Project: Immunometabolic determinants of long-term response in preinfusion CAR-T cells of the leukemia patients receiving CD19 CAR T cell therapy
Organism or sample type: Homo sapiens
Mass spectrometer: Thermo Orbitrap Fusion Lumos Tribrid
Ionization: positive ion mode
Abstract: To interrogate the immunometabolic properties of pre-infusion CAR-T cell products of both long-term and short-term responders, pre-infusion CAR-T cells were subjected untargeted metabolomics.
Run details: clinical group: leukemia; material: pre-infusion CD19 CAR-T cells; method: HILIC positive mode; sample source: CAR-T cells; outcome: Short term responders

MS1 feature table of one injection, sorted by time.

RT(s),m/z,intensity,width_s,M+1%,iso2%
97,136.0869,5.5e5,4,-,-
97,149.0822,4.8e5,8,-,-
97,161.0821,4.4e5,3,-,-
97,179.0928,3.9e5,9,-,-
97,137.0821,3.4e5,8,-,-
97,165.0771,2.3e5,4,-,-
97,243.1347,2.1e5,4,-,-
97,96.0681,1.9e5,8,-,-
97,120.0556,1.9e5,17,-,-
97,150.1026,1.7e5,8,-,-
97,84.0443,1.1e5,39,-,-
98,115.0865,8.6e5,13,-,-
98,80.0494,7.0e5,17,-,-
98,170.1175,5.8e5,136,-,-
98,152.0706,2.9e5,93,-,-
98,195.1379,1.7e5,106,-,-
98,339.2894,1.4e5,15,-,-
98,90.0549,1.3e5,27,-,-
98,358.2436,1.0e5,5,-,-
98,302.1965,1.0e5,54,-,-
98,135.1168,9.2e4,15,-,-
98,199.1521,9.1e4,7,-,-
98,228.1237,8.7e4,8,-,-
99,227.1755,2.5e5,16,-,-
99,151.0866,1.8e5,30,-,-
99,721.5061,1.2e5,10,-,-
99,193.1223,1.2e5,48,-,-
99,237.1486,1.1e5,79,-,-
99,213.1128,1.1e5,35,-,-
99,246.2429,1.1e5,14,-,-
99,167.0814,9.1e4,6,-,-
99,185.0921,8.7e4,20,-,-
99,296.1857,8.6e4,8,-,-
99,300.1809,8.4e4,15,-,-
99,396.9789,1.1e5,9,-,-
100,113.1072,8.5e5,8,-,-
100,352.3210,4.3e5,101,-,-
100,216.1343,2.1e5,15,-,-
100,288.0391,1.7e5,8,-,-
100,183.1016,1.6e5,89,-,-
